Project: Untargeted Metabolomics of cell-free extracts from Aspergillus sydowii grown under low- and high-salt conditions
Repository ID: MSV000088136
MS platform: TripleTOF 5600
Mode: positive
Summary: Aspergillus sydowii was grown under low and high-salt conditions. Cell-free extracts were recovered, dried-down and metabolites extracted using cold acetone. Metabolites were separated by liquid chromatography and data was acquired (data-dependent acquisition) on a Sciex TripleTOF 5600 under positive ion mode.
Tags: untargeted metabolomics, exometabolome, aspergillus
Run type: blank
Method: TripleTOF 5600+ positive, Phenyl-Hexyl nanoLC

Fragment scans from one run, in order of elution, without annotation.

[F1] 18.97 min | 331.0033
# MZ,INTENSITY
98.984,100
100.987,4
113.058,24
174.992,49
176.988,82
178.997,3
189.049,4
201.183,8
224.065,3
233.137,5
243.237,4
252.994,46
254.996,31
271.269,3
271.850,4
273.070,4
273.129,34
285.100,4
285.180,4
285.282,6
295.038,6
313.035,26
313.066,4
313.193,5

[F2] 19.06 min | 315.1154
# MZ,INTENSITY
55.020,5
81.074,6
91.054,8
145.124,16
159.121,6
185.119,7
207.034,50
209.011,5
209.157,14
211.010,7
223.063,100
225.036,7
225.065,21
225.111,17
226.116,68
227.239,8
257.252,19
259.856,6
279.239,8
281.054,64
295.104,8
296.900,8
297.090,6
297.154,8
297.273,8
299.071,6
299.099,14
315.116,40

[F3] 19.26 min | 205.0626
# MZ,INTENSITY
105.033,4
128.950,4
140.985,3
141.958,3
149.023,100
149.131,7
158.972,6
159.140,5
159.977,6
186.995,3
187.036,3
187.114,4
187.147,4
205.066,18

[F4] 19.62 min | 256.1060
# MZ,INTENSITY
71.086,4
85.102,5
107.083,7
119.089,4
135.081,48
140.032,3
140.980,6
160.046,49
169.056,13
177.095,10
185.019,10
191.036,9
205.070,8
207.006,11
208.016,9
209.021,4
209.934,17
215.034,8
215.056,4
221.153,4
227.083,100
233.048,12
234.033,4
236.057,5
236.085,11
249.025,15
250.012,6
251.031,4

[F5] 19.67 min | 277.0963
# MZ,INTENSITY
75.027,5
91.055,3
93.037,4
117.073,25
135.064,3
217.141,100
219.157,57

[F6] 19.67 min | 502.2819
# MZ,INTENSITY
88.055,7
88.076,100
119.083,16
119.090,6
135.083,10
166.084,7
281.145,15
352.959,15
368.111,14
415.209,48

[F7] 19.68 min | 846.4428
# MZ,INTENSITY
119.086,62
129.055,4
135.081,28
147.069,6
281.137,29
415.212,100

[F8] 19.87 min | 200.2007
# MZ,INTENSITY
57.071,2
69.072,8
70.075,4
71.088,2
85.102,2
97.971,2
111.118,16
112.120,31
114.984,7
128.951,6
140.986,3
141.958,10
158.974,37
159.139,2
176.986,1
182.092,1
183.079,1
200.201,100

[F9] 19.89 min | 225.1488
# MZ,INTENSITY
71.087,5
105.035,6
127.075,4
137.965,5
138.967,7
139.972,4
142.936,4
147.045,5
149.129,3
155.070,60
169.096,10
179.069,6
182.968,3
183.119,4
183.964,32
184.006,9
192.998,4
197.097,9
207.035,10
207.174,6
207.215,4
209.030,100
211.015,5

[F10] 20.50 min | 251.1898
# MZ,INTENSITY
120.059,3
121.029,22
139.039,90
149.023,26
161.095,11
162.100,23
163.102,30
177.055,12
177.122,4
178.127,9
195.104,5
217.143,13
219.156,11
233.137,14
233.189,6
251.189,100

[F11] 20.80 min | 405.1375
# MZ,INTENSITY
113.966,3
115.964,13
140.987,3
155.004,3
155.034,6
155.995,13
195.920,42
211.098,7
213.932,4
223.089,3
241.110,26
253.001,4
271.105,9
282.132,11
305.119,7
306.106,5
306.122,3
317.104,8
323.017,100
323.083,52
364.112,31
364.153,5
382.128,4

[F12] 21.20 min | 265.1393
# MZ,INTENSITY
91.055,3
149.023,4
217.141,100
219.157,88
237.167,5
245.173,26
247.188,19

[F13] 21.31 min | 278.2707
# MZ,INTENSITY
75.027,4
93.038,3
107.071,4
117.073,15
118.075,12
217.141,16
218.143,100
219.156,9
220.159,51
238.170,4
261.243,14

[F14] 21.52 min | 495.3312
# MZ,INTENSITY
217.141,44
219.158,29
441.802,100
459.808,6

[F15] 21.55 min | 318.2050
# MZ,INTENSITY
113.060,17
187.016,4
189.127,15
190.130,12
199.173,3
231.032,19
247.247,5
258.896,4
259.067,12
260.071,6
262.146,100
262.182,3
265.250,4
272.078,4
272.111,3
272.264,11
276.889,3
277.040,43
277.075,8
283.254,4
283.268,9
283.279,4
284.053,5
300.145,3
300.267,5

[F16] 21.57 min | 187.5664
# MZ,INTENSITY
56.965,8
57.073,13
98.959,47
99.079,18
103.075,14
105.035,11
109.100,38
111.119,18
128.950,16
129.129,100
131.085,28
131.104,12
138.062,16
140.990,29
141.092,17
141.126,17
141.956,21
142.984,17
145.099,17
145.955,34
146.952,13
155.106,79
159.073,18
159.135,23
167.078,18
168.991,14
169.126,9
169.160,22

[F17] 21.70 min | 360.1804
# MZ,INTENSITY
105.034,5
163.076,100
185.049,6
249.064,7
255.082,5
271.262,5
272.263,5
273.103,24
299.094,5
301.130,7
317.088,5
319.105,34
324.021,38

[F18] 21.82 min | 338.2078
# MZ,INTENSITY
60.057,50
122.093,4
181.007,4
239.162,26
243.884,4
245.902,3
255.869,6
265.013,5
279.260,4
281.052,100
297.083,10
297.155,8
297.312,5
299.070,6
301.880,7
321.194,6

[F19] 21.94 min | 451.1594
# MZ,INTENSITY
246.093,4
247.098,4
330.183,3
347.008,4
348.185,3
351.135,5
352.130,5
369.106,16
410.131,100
414.812,3
428.141,46

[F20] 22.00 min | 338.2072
# MZ,INTENSITY
60.058,100
61.026,3
219.164,4
219.177,4
281.050,48
297.080,3

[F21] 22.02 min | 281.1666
# MZ,INTENSITY
149.024,56
150.027,73
151.028,100
206.089,8
207.038,6
207.090,20
211.937,3
221.152,6
221.857,3
240.063,6
248.987,9
263.225,3
265.023,23
281.164,8

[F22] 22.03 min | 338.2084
# MZ,INTENSITY
60.058,100
219.178,64
281.054,21
281.088,8

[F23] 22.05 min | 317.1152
# MZ,INTENSITY
85.104,10
189.127,87
208.042,8
209.034,29
223.080,5
224.059,11
225.054,11
225.065,10
229.214,6
229.224,3
239.110,11
241.081,3
241.094,17
247.054,9
250.033,6
259.198,6
264.014,9
264.027,12
271.090,18
271.108,19
271.261,49
273.058,27
281.103,12
282.256,12
283.044,33
299.222,6
317.116,100

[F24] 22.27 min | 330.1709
# MZ,INTENSITY
91.055,51
98.987,9
114.091,8
149.024,100
163.120,3
175.999,5
176.991,8
201.095,8
205.088,32
223.070,15
229.218,9
230.214,10
230.227,5
239.070,8
244.068,5
252.861,4
257.160,3
271.264,10
272.267,40
288.862,6
295.199,3
295.225,9
313.141,19
330.175,7

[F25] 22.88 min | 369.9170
# MZ,INTENSITY
60.057,16
74.102,15
88.075,17
129.050,27
133.090,7
147.068,11
148.066,58
172.993,16
282.050,100
282.135,40
287.140,20
288.133,91
328.837,49
329.162,11
352.156,67

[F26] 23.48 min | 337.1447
# MZ,INTENSITY
103.077,15
116.053,58
148.021,7
148.029,12
156.134,5
156.152,5
172.117,100
204.085,36
204.098,8
209.064,11
235.171,4
254.869,8
258.861,7
261.253,5
264.052,8
272.880,8
273.188,4
279.261,8
291.102,4
291.171,6
296.155,4
300.866,10
300.888,20
300.901,7
319.227,4
319.271,9
321.205,15
337.148,22

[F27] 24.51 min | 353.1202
# MZ,INTENSITY
57.072,4
116.053,31
148.027,6
172.116,100
204.087,38
335.289,6

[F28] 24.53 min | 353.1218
# MZ,INTENSITY
116.053,30
148.024,6
172.115,100
204.086,37
335.293,6

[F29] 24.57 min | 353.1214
# MZ,INTENSITY
116.052,24
148.025,5
172.116,100
204.088,37
295.184,3

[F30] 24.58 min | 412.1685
# MZ,INTENSITY
60.058,100
130.160,4
172.115,39
313.165,14
313.179,4
329.934,5
330.188,5
371.163,11
371.193,6
371.211,17
375.831,4
412.170,5
